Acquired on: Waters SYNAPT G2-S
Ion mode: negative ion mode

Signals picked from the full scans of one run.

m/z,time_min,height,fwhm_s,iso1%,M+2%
428.997,9.54,2.2e2,148,-,-
323.033,9.54,2.1e2,20,-,-
237.025,9.54,2.1e2,35,-,-
219.023,9.54,2.0e2,110,-,-
285.067,9.54,2.0e2,44,-,-
499.183,9.54,2.0e2,229,-,-
655.182,9.54,2.0e2,35,-,-
209.079,9.54,1.9e2,15,-,-
383.177,9.54,1.8e2,24,-,-
395.027,9.54,1.8e2,29,-,-
354.074,9.54,1.6e2,26,-,-
805.115,9.59,4.1e2,105,-,-
571.292,9.59,3.8e2,23,-,-
274.882,9.59,2.1e2,90,-,-
166.865,9.59,2.0e2,41,-,-
410.012,9.59,2.0e2,122,-,-
338.085,9.59,1.8e2,47,-,-
517.201,9.59,1.6e2,43,-,-
519.181,9.64,2.5e2,102,-,-
659.166,9.64,1.8e2,26,-,-
243.091,9.64,1.8e2,20,-,-
337.115,9.64,1.7e2,107,-,-
599.163,9.64,1.7e2,46,-,-
353.013,9.72,3.2e2,90,-,-
473.138,9.72,3.0e2,113,-,-
315.067,9.72,2.8e2,203,-,-
323.007,9.72,2.3e2,58,-,-
398.087,9.77,2.4e2,58,-,-
123.995,9.77,2.3e2,165,-,-
227.045,9.77,2.3e2,78,-,-
257.956,9.77,1.8e2,52,-,-
287.046,9.82,2.2e2,41,-,-
468.049,9.82,1.5e2,29,-,-
565.118,9.82,1.5e2,32,-,-
267.027,9.82,1.4e2,26,-,-
267.049,9.87,3.6e2,26,-,-
208.911,9.87,2.5e2,32,-,-
382.039,9.87,2.5e2,119,-,-
133.998,9.87,2.3e2,192,-,-
86.955,9.87,2.2e2,26,-,-
328.068,9.87,2.2e2,38,-,-
394.031,9.87,2.2e2,273,-,-
178.972,9.87,1.9e2,107,-,-
263.035,9.87,1.5e2,183,-,-
699.244,9.92,3.0e2,70,-,-
424.023,9.92,2.4e2,250,-,-
397.188,9.92,2.4e2,78,-,-
322.097,9.92,2.1e2,151,-,-
316.833,9.92,2.1e2,40,-,-
365.104,9.92,2.0e2,128,-,-
381.235,9.92,1.9e2,90,-,-
400.977,9.92,1.8e2,55,-,-
250.967,9.92,1.6e2,37,-,-
169.026,9.92,1.2e2,35,-,-
258.942,9.97,3.3e2,125,-,-
469.114,9.97,1.9e2,38,-,-
379.078,9.97,1.7e2,38,-,-
153.918,9.97,1.7e2,93,-,-
327.148,9.97,1.7e2,12,-,-
337.048,9.97,1.5e2,17,-,-
161.961,9.97,1.4e2,93,-,-
299.091,9.97,1.4e2,26,-,-
196.913,9.97,1.2e2,38,-,-
758.295,10.02,3.6e2,12,-,-
439.113,10.02,1.5e2,20,-,-
382.109,10.02,1.5e2,17,-,-
239.940,10.02,1.4e2,35,-,-
353.033,10.02,1.3e2,21,-,-
93.012,10.07,3.5e2,390,-,-
365.067,10.07,3.3e2,145,-,-
337.059,10.07,2.5e2,35,-,-
251.004,10.07,2.2e2,257,-,-
236.993,10.07,2.2e2,151,-,-
231.849,10.07,2.0e2,32,-,-
195.990,10.07,1.8e2,82,-,-
395.173,10.07,1.5e2,18,-,-
185.015,10.07,1.4e2,29,-,-
136.813,10.12,3.8e2,437,-,-
295.081,10.12,1.9e2,29,-,-
167.969,10.12,1.7e2,58,-,-
337.064,10.12,1.7e2,35,-,-
281.995,10.12,1.2e2,26,-,-
199.025,10.20,2.1e2,81,-,-
659.164,10.20,1.6e2,87,-,-
188.988,10.20,1.6e2,23,-,-
327.100,10.20,1.5e2,23,-,-
341.020,10.25,1.8e2,20,-,-
529.236,10.25,1.7e2,12,-,-
160.917,10.25,1.7e2,26,-,-
479.199,10.25,1.5e2,26,-,-
395.105,10.30,2.6e2,18,-,-
260.943,10.30,1.4e2,49,-,-
243.109,10.30,1.3e2,35,-,-
248.943,10.35,1.6e2,55,-,-
179.815,10.35,1.6e2,37,-,-
286.040,10.35,1.6e2,46,-,-
323.104,10.35,1.5e2,32,-,-
249.025,10.40,2.0e2,107,-,-
113.884,10.40,1.6e2,15,-,-
395.029,10.40,1.6e2,15,-,-
333.086,10.40,1.4e2,26,-,-
353.103,10.40,1.2e2,35,-,-
297.064,10.45,2.1e2,38,-,-
146.932,10.45,2.0e2,96,-,-
185.894,10.45,1.8e2,70,-,-
349.115,10.45,1.8e2,47,-,-
353.037,10.45,1.7e2,29,-,-
136.934,10.45,1.6e2,38,-,-
155.895,10.50,2.3e2,154,-,-
323.040,10.50,1.6e2,24,-,-
209.078,10.50,1.2e2,38,-,-
571.141,10.56,2.0e2,64,-,-
229.007,10.56,1.8e2,116,-,-
172.968,10.56,1.5e2,52,-,-
166.865,10.56,1.5e2,23,-,-
280.864,10.56,1.5e2,58,-,-
285.067,10.56,1.5e2,17,-,-
144.929,10.56,1.4e2,46,-,-
379.043,10.56,1.4e2,21,-,-
340.986,10.61,3.1e2,29,-,-
257.963,10.61,2.8e2,46,-,-
724.248,10.61,2.7e2,14,-,-
245.894,10.61,2.4e2,184,-,-
533.191,10.61,1.6e2,84,-,-
196.948,10.61,1.6e2,61,-,-
409.039,10.61,1.4e2,17,-,-
554.060,10.68,3.2e2,34,-,-
357.033,10.68,2.5e2,124,-,-
244.895,10.68,1.6e2,41,-,-
220.068,10.68,1.4e2,43,-,-
182.808,10.68,1.3e2,46,-,-
738.219,10.68,1.0e2,26,-,-
806.119,10.73,2.4e2,184,-,-
327.143,10.73,1.8e2,102,-,-
398.086,10.73,1.5e2,29,-,-
199.061,10.73,1.4e2,29,-,-
221.960,10.73,1.3e2,49,-,-
156.924,10.73,1.3e2,29,-,-
668.276,10.79,2.3e2,101,-,-
267.061,10.79,2.3e2,128,-,-
669.215,10.79,2.0e2,148,-,-
443.141,10.79,2.0e2,154,-,-
441.042,10.79,1.9e2,122,-,-
219.023,10.79,1.9e2,49,-,-
128.971,10.79,1.8e2,64,-,-
293.039,10.79,1.8e2,41,-,-
196.912,10.79,1.7e2,29,-,-
153.917,10.79,1.6e2,37,-,-
429.130,10.79,1.6e2,49,-,-
269.041,10.79,1.6e2,20,-,-
160.916,10.79,1.5e2,26,-,-
293.106,10.79,1.4e2,24,-,-
431.026,10.84,2.6e2,23,-,-
185.015,10.84,1.9e2,61,-,-
267.100,10.84,1.9e2,64,-,-
167.046,10.84,1.8e2,70,-,-
257.120,10.84,1.6e2,23,-,-
516.147,10.84,1.5e2,38,-,-
299.041,10.84,1.4e2,35,-,-
143.935,10.84,1.4e2,38,-,-
296.912,10.89,2.5e2,189,-,-
237.986,10.89,2.4e2,61,-,-
338.084,10.89,2.0e2,55,-,-
274.882,10.89,2.0e2,55,-,-
295.074,10.89,1.9e2,52,-,-
341.021,10.89,1.8e2,15,-,-
217.030,10.89,1.8e2,38,-,-
229.869,10.89,1.7e2,26,-,-
544.115,10.89,1.4e2,26,-,-
170.883,10.89,1.2e2,53,-,-
769.345,10.94,2.5e2,15,-,-
274.990,10.94,2.0e2,93,-,-
287.081,10.94,1.9e2,43,-,-
559.233,10.94,1.6e2,43,-,-
742.229,10.94,1.3e2,35,-,-
86.955,10.99,1.8e2,73,-,-
655.201,10.99,1.7e2,58,-,-
381.053,10.99,1.7e2,17,-,-
489.125,10.99,1.6e2,67,-,-
222.926,10.99,1.6e2,47,-,-
265.011,10.99,1.2e2,23,-,-
746.300,11.04,3.1e2,14,-,-
205.935,11.04,2.5e2,40,-,-
391.109,11.04,2.4e2,105,-,-
351.057,11.04,2.4e2,177,-,-
425.209,11.04,2.1e2,159,-,-
229.061,11.04,1.8e2,160,-,-
166.865,11.04,1.8e2,23,-,-
301.057,11.04,1.8e2,29,-,-
252.989,11.04,1.7e2,55,-,-
385.051,11.09,2.2e2,181,-,-
295.029,11.17,2.1e2,43,-,-
328.068,11.17,1.8e2,32,-,-
239.940,11.17,1.8e2,49,-,-
193.017,11.17,1.7e2,32,-,-
225.067,11.17,1.7e2,52,-,-
269.041,11.17,1.4e2,26,-,-
327.007,11.22,2.1e2,140,-,-
178.972,11.22,2.0e2,87,-,-
129.928,11.22,2.0e2,157,-,-
